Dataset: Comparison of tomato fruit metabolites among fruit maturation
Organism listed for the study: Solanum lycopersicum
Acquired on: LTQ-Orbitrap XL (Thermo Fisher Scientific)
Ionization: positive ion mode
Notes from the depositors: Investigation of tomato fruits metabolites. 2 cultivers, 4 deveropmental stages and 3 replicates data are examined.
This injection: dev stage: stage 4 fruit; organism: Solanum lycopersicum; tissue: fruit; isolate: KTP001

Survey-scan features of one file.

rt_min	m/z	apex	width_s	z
48.90	195.088	1.9e5	225	-
48.96	235.176	7.3e4	30	-
49.02	578.054	5.1e4	18	-
49.11	199.331	5.6e4	12	-
49.20	327.107	5.0e4	48	-
49.35	327.101	5.3e4	23	-
49.38	199.332	5.8e4	14	-
49.38	578.142	4.1e4	18	3
49.47	327.110	5.6e4	7	-
49.62	199.329	6.0e4	48	-
49.62	327.116	4.2e4	13	-
49.65	327.096	5.7e4	11	-
49.76	235.175	6.5e4	14	-
49.88	199.332	6.5e4	7	-
49.91	127.039	1.5e5	270	-
49.91	186.076	4.0e4	25	-
49.94	123.080	1.5e5	3960	-
49.94	269.247	5.4e4	27	1
49.97	235.176	5.6e4	16	-
49.97	235.186	5.3e4	34	-
50.24	235.175	4.8e4	27	-
50.48	280.263	7.2e4	14	1
50.48	578.177	4.9e4	9	-
50.51	298.274	1.2e5	21	1
50.51	578.136	4.2e4	9	-
50.54	327.113	4.9e4	30	-
50.71	327.122	6.0e4	16	-
50.74	327.117	4.9e4	18	-
50.77	578.066	4.8e4	21	-
50.77	578.123	4.4e4	14	-
50.95	279.159	6.4e4	57	-
50.98	199.329	5.0e4	9	-
51.04	149.023	5.6e4	39	-
51.04	205.086	5.3e4	23	-
51.07	298.274	8.2e4	21	1
51.10	280.263	7.5e4	18	-
51.10	327.134	5.6e4	9	-
51.13	237.087	1.3e5	2241	-
51.13	110.020	4.6e4	18	-
51.13	1119.725	4.1e4	32	-
51.22	389.112	6.7e4	16	1
51.25	297.082	5.0e4	21	-
51.25	327.115	4.9e4	9	-
51.31	199.325	6.4e4	37	-
51.37	199.322	6.2e4	23	-
51.37	236.092	4.5e4	319	-
51.40	104.107	4.7e4	21	-
51.43	327.130	5.7e4	20	-
51.43	199.327	5.0e4	7	-
51.49	608.268	5.4e4	200	-
51.55	327.119	5.2e4	34	-
51.63	235.175	6.4e4	16	-
51.63	327.140	4.8e4	5	-
51.72	108.044	4.0e4	27	-
51.81	199.327	6.1e4	21	-
51.93	235.175	5.8e4	33	-
51.96	327.106	5.6e4	9	-
51.96	577.986	4.5e4	8	-
51.96	578.063	4.2e4	10	-
52.10	199.331	7.3e4	10	-
52.10	577.723	4.2e4	14	-
52.10	190.056	4.1e4	847	-
52.13	308.711	1.0e5	40	2
52.13	235.177	7.5e4	10	-
52.21	616.414	6.7e4	42	-
52.30	327.115	5.3e4	19	-
52.33	199.327	6.5e4	26	-
52.33	577.665	4.6e4	5	-
52.39	327.101	5.7e4	16	-
52.45	327.106	4.6e4	18	-
52.51	235.186	5.7e4	34	-
52.51	235.175	5.2e4	9	-
52.66	327.128	5.3e4	21	-
52.72	327.121	5.9e4	32	-
52.75	190.058	4.2e4	631	-
52.78	199.324	7.3e4	32	-
52.81	732.547	1.1e5	37	1
52.81	776.573	5.4e4	21	1
52.84	688.521	2.1e5	39	1
52.84	577.529	4.1e4	12	-
52.90	644.494	2.4e5	41	1
52.90	171.102	4.2e4	320	-
52.93	130.048	4.6e4	23	-
52.95	600.468	2.9e5	39	1
52.95	235.177	1.0e5	11	-
52.95	235.184	9.9e4	27	-
52.95	151.097	6.9e4	50	-
52.98	512.416	3.2e5	41	1
52.98	556.442	3.0e5	39	1
52.98	327.109	4.9e4	11	-
52.98	195.123	4.2e4	75	-
53.10	468.389	3.1e5	34	1
53.10	424.363	2.1e5	34	1
53.10	319.284	7.2e4	34	1
53.13	407.337	7.3e4	37	-
53.13	327.119	4.8e4	12	-
53.16	336.311	4.0e4	37	-
53.19	380.337	9.6e4	39	-
53.19	235.186	5.2e4	21	-
53.22	363.310	1.2e5	37	-
53.25	256.082	5.6e4	461	-
53.25	327.112	5.4e4	11	-
53.40	254.102	8.1e4	1625	-
53.40	577.677	5.1e4	16	-
53.52	235.186	6.2e4	34	-
53.52	199.328	5.9e4	27	-
53.55	145.050	1.8e5	358	-
53.55	195.088	1.7e5	153	-
53.55	127.039	1.4e5	505	-
53.61	235.176	1.0e5	18	-
53.67	199.324	6.7e4	11	-
53.67	327.129	5.0e4	30	-
53.67	577.952	4.0e4	14	-
53.72	327.115	5.1e4	9	-
53.75	199.327	6.0e4	13	-
53.78	309.987	4.0e4	11	-
53.90	578.107	4.1e4	14	-
53.96	327.140	6.2e4	9	-
54.13	199.320	5.5e4	24	-
54.16	237.221	6.5e4	20	-
54.18	219.211	6.3e4	16	-
54.27	468.389	1.7e5	31	1
54.27	199.326	5.9e4	13	-
54.29	327.146	5.8e4	10	-
54.35	319.284	1.7e5	26	1
54.35	424.363	1.5e5	29	1
54.35	336.311	8.2e4	28	1
54.35	199.328	5.8e4	5	-
54.35	577.971	4.2e4	10	-
54.38	380.337	1.0e5	24	1
54.41	235.174	5.2e4	40	-
54.41	104.107	4.3e4	45	-
54.44	363.310	1.8e5	23	1
54.44	407.337	7.1e4	24	-
54.47	275.258	6.1e4	26	-
54.53	327.155	6.3e4	16	-
54.53	199.319	6.1e4	18	-
54.56	122.964	4.6e4	244	-
54.56	111.020	4.3e4	16	-
54.62	242.248	7.0e4	20	-
54.62	577.939	4.3e4	16	-
54.64	327.271	4.2e4	110	-
54.76	199.325	6.8e4	16	-
54.79	344.316	3.0e5	23	1
54.82	235.175	7.3e4	36	-
54.82	235.186	7.2e4	30	-
54.82	110.020	4.5e4	199	-
54.88	199.322	6.1e4	41	-
54.97	327.159	5.1e4	28	-
55.06	235.184	7.9e4	39	-
55.06	327.164	5.6e4	20	-
55.15	534.937	4.4e4	12	-
55.24	327.144	6.1e4	13	-
55.24	577.918	4.0e4	21	-
55.27	254.248	1.9e5	21	1
55.27	327.147	4.9e4	11	-
55.30	578.119	4.5e4	7	-
55.33	113.964	7.1e4	380	-
55.33	199.325	6.9e4	20	-
55.51	578.149	4.1e4	25	-
55.51	578.044	4.1e4	25	-
55.54	327.180	4.6e4	7	-
55.62	327.144	4.2e4	10	-
55.80	199.325	6.0e4	5	-
55.83	327.149	4.6e4	17	-
55.83	242.248	4.6e4	19	-
55.91	790.589	1.3e5	44	1
55.94	746.562	3.4e5	47	1
55.94	336.326	1.3e5	27	-
55.97	327.170	6.2e4	10	-
55.97	132.102	5.9e4	209	-
55.97	235.175	5.3e4	54	-
56.07	702.536	5.8e5	49	1
56.07	235.184	8.2e4	15	-
56.07	578.299	4.5e4	17	-
56.10	327.160	6.4e4	16	-
56.10	685.510	4.4e4	48	-
56.12	578.067	4.1e4	13	-
56.15	368.316	4.3e4	29	-
56.18	641.484	5.1e4	49	-
56.20	195.088	1.5e5	51	-
56.20	403.233	1.3e5	20	1
56.20	327.156	5.3e4	17	-
56.23	329.160	5.9e4	19	-
56.23	448.290	5.5e4	19	-
56.23	484.411	4.2e4	13	-
56.23	578.160	4.0e4	5	-
56.25	597.457	6.3e4	45	1
56.33	810.415	2.2e5	26	-
56.36	553.431	6.0e4	47	1
56.38	509.405	7.8e4	44	-
56.41	327.168	4.7e4	6	-
56.44	378.358	4.7e4	48	-
56.49	327.201	4.6e4	47	-
56.57	195.123	1.2e5	51	-
56.57	327.161	5.7e4	17	-
56.57	370.332	5.0e4	17	-
56.60	465.378	1.1e5	47	-
56.63	280.263	4.0e5	19	1
56.63	483.408	2.8e5	49	-
56.63	195.088	1.4e5	66	1
56.63	283.175	6.5e4	54	-
56.63	245.226	6.3e4	17	-
56.63	199.325	6.0e4	21	-
56.66	421.352	2.0e5	50	1
56.66	263.237	1.1e5	19	1
56.66	239.149	9.8e4	48	-
56.69	578.422	4.0e4	12	-
56.78	394.353	2.9e5	51	1
56.78	327.148	5.2e4	11	-
56.81	107.070	6.3e4	55	-
56.84	199.321	7.3e4	34	-
56.84	578.405	5.0e4	9	-
56.84	578.380	4.9e4	14	-
56.90	377.326	4.3e5	49	1
56.90	333.300	2.4e5	43	1
56.90	151.097	1.9e5	57	-
56.90	350.326	1.6e5	50	1
56.90	422.384	5.1e4	46	-
56.99	578.353	4.2e4	29	-
57.02	289.274	4.6e4	43	-
57.08	327.156	5.9e4	11	-
57.25	336.326	2.8e5	23	1
57.34	235.184	6.6e4	45	-
57.34	327.150	5.2e4	13	-
57.37	327.143	5.4e4	21	-
57.40	327.138	4.3e4	14	-
57.46	284.018	5.8e4	132	-
57.46	199.324	5.6e4	14	-
57.46	578.275	4.5e4	45	-
57.49	235.175	6.2e4	43	-
57.49	578.216	4.8e4	9	-
57.64	280.263	1.0e5	36	-
57.70	268.263	2.1e5	20	1
57.70	578.130	4.3e4	16	-
57.73	195.088	1.3e5	187	-
57.73	199.322	7.3e4	43	-
57.73	327.124	5.4e4	18	-
57.76	578.183	4.6e4	30	-
57.82	235.175	7.2e4	9	-
57.82	192.066	6.7e4	1964	-
57.88	199.319	5.2e4	16	-
57.94	327.136	4.6e4	22	-
57.97	199.324	6.5e4	9	-
58.03	327.142	4.3e4	11	-
58.06	540.613	4.4e4	18	-
58.15	235.177	1.1e5	16	-
58.15	235.184	9.3e4	38	-
58.18	327.123	5.1e4	16	-
58.21	235.186	6.5e4	13	-
58.33	327.129	5.2e4	18	-
58.36	199.318	6.0e4	23	-
58.48	199.320	6.8e4	39	-
58.48	327.146	5.4e4	11	-
58.48	190.065	4.3e4	946	-
58.51	578.547	4.5e4	9	-
58.57	327.142	6.2e4	13	-
58.60	445.120	9.1e4	18	1
58.63	371.101	5.1e4	18	-
58.66	235.176	9.4e4	11	-
58.69	463.131	1.9e5	18	1
58.72	760.578	2.4e5	54	1
58.72	578.406	4.2e4	20	-
58.72	235.169	4.1e4	7	-
58.84	311.294	4.0e4	18	-
58.90	327.151	4.6e4	32	-
58.96	673.529	1.9e5	57	1
58.96	327.169	4.3e4	18	-
58.98	327.157	5.3e4	11	-
59.04	199.324	5.6e4	9	-
59.07	804.604	9.4e4	50	1
59.10	578.023	4.1e4	9	-
59.19	630.506	5.5e4	14	-
59.36	716.552	3.9e5	57	1
59.44	199.321	5.4e4	13	-
59.47	672.526	5.6e5	57	-
59.49	811.418	8.5e4	17	-
59.52	352.321	4.5e5	27	1
59.55	235.176	6.4e4	31	-
59.55	578.131	4.2e4	19	-
59.57	578.288	4.1e4	5	-
59.60	199.319	6.9e4	45	-
59.60	327.138	5.4e4	32	-
59.63	578.001	4.2e4	29	-
59.65	611.473	4.8e4	53	-
59.68	283.175	6.1e4	57	-
59.73	327.131	5.4e4	14	-
59.76	578.225	5.1e4	11	-
59.76	190.069	4.0e4	704	-
59.81	567.447	4.5e4	56	-
59.81	578.190	4.0e4	20	-
59.87	195.123	1.0e5	68	-
59.87	239.149	8.6e4	74	-
59.87	529.400	8.3e4	15	1
59.92	523.420	6.1e4	49	-
60.09	151.097	1.7e5	64	-
60.09	578.013	4.2e4	13	-
60.12	479.394	7.3e4	59	-
60.15	577.983	4.8e4	10	-
60.17	199.315	6.6e4	31	-
60.20	327.110	6.1e4	17	-
60.26	435.368	1.8e5	59	-
60.26	327.102	6.7e4	8	-
60.29	199.312	5.8e4	10	-
60.37	107.070	7.0e4	59	-
60.43	391.342	3.6e5	60	1
60.46	408.368	3.1e5	57	1
60.46	327.117	4.5e4	26	-
60.52	235.186	5.8e4	44	-
60.55	235.176	5.9e4	83	-
60.58	327.126	4.9e4	26	-
60.61	364.342	1.5e5	57	-
60.64	347.316	1.5e5	60	1
60.67	327.121	5.4e4	21	-
60.79	534.937	4.1e4	39	-
60.85	195.088	1.1e5	62	-
61.01	327.137	4.9e4	11	-
61.08	199.317	5.7e4	24	-
61.11	352.321	4.7e4	33	1
61.13	282.284	1.4e5	23	-
61.13	282.273	1.0e5	20	-
61.13	578.168	4.5e4	10	-
61.16	578.248	5.0e4	10	-
61.16	181.130	4.3e4	20	-
61.18	265.253	3.9e5	22	1
61.18	563.551	7.0e4	17	1
61.20	247.242	2.5e5	22	1
61.20	327.150	4.9e4	18	-
61.20	163.148	4.2e4	17	-
61.20	121.101	4.0e4	42	-
61.23	283.276	4.6e4	16	-
61.23	109.101	4.5e4	41	-
61.25	282.269	6.5e4	9	-
61.25	578.104	4.2e4	16	-
61.27	199.319	6.4e4	16	-
61.27	327.142	5.7e4	10	-
61.30	282.289	5.0e4	9	-
61.32	235.184	9.0e4	50	-
61.40	327.132	6.1e4	8	-
61.51	235.174	4.7e4	22	-
61.77	372.347	5.7e4	25	1
61.83	199.312	6.3e4	21	-
62.04	270.279	1.5e5	19	1
62.12	199.309	6.0e4	22	-
62.21	104.107	4.0e4	34	-
62.23	265.253	4.6e4	29	-
62.29	274.092	4.3e4	38	-
62.34	235.176	6.3e4	23	-
62.37	578.032	4.4e4	20	-
62.43	327.163	5.2e4	12	-
62.49	327.158	5.9e4	19	-
62.52	199.307	6.6e4	50	-
62.60	199.311	4.9e4	7	-
62.63	327.151	5.4e4	12	-
62.66	199.312	5.0e4	20	-
62.78	327.143	5.3e4	14	-
62.84	235.184	8.7e4	43	-
62.93	199.308	5.2e4	13	-
62.96	327.130	5.9e4	7	-
62.99	195.088	1.1e5	219	-
62.99	167.013	5.4e4	630	-
63.02	354.337	2.2e5	22	1
63.02	336.326	7.6e4	18	1
63.14	577.689	4.3e4	9	-
63.23	199.309	6.2e4	18	-
63.32	327.128	5.4e4	27	-
63.32	577.885	4.3e4	14	-
63.38	327.123	5.4e4	13	-
63.53	235.175	7.1e4	36	-
63.56	199.304	5.7e4	23	-
63.59	235.175	9.0e4	32	-
63.59	235.186	8.6e4	22	-
63.59	327.131	4.8e4	14	-
63.62	327.147	5.4e4	7	-
63.65	327.137	5.6e4	22	-
64.16	235.174	4.1e4	22	-
64.19	327.134	5.3e4	16	-
64.22	577.980	4.1e4	18	-
64.37	235.176	8.3e4	31	-
64.37	199.299	6.5e4	65	-
64.37	327.124	6.0e4	16	-
64.37	578.190	4.9e4	9	-
64.40	230.102	1.8e5	2096	-
64.55	327.140	4.2e4	14	-
64.58	577.891	4.3e4	11	-
64.82	235.175	5.5e4	22	-
64.82	577.562	4.3e4	9	-
64.86	235.177	9.6e4	22	-
64.86	199.294	5.9e4	13	-
64.88	235.184	7.0e4	20	1
64.97	327.122	4.1e4	23	-
65.01	327.131	4.7e4	25	-
65.07	577.602	4.7e4	7	-
65.07	577.639	4.0e4	13	-
65.19	327.145	5.7e4	14	-
65.28	103.095	8.1e4	886	-
65.37	554.176	9.7e4	18	1
65.37	537.149	4.7e4	18	1
65.40	371.101	1.7e5	18	1
65.43	199.296	5.6e4	18	-
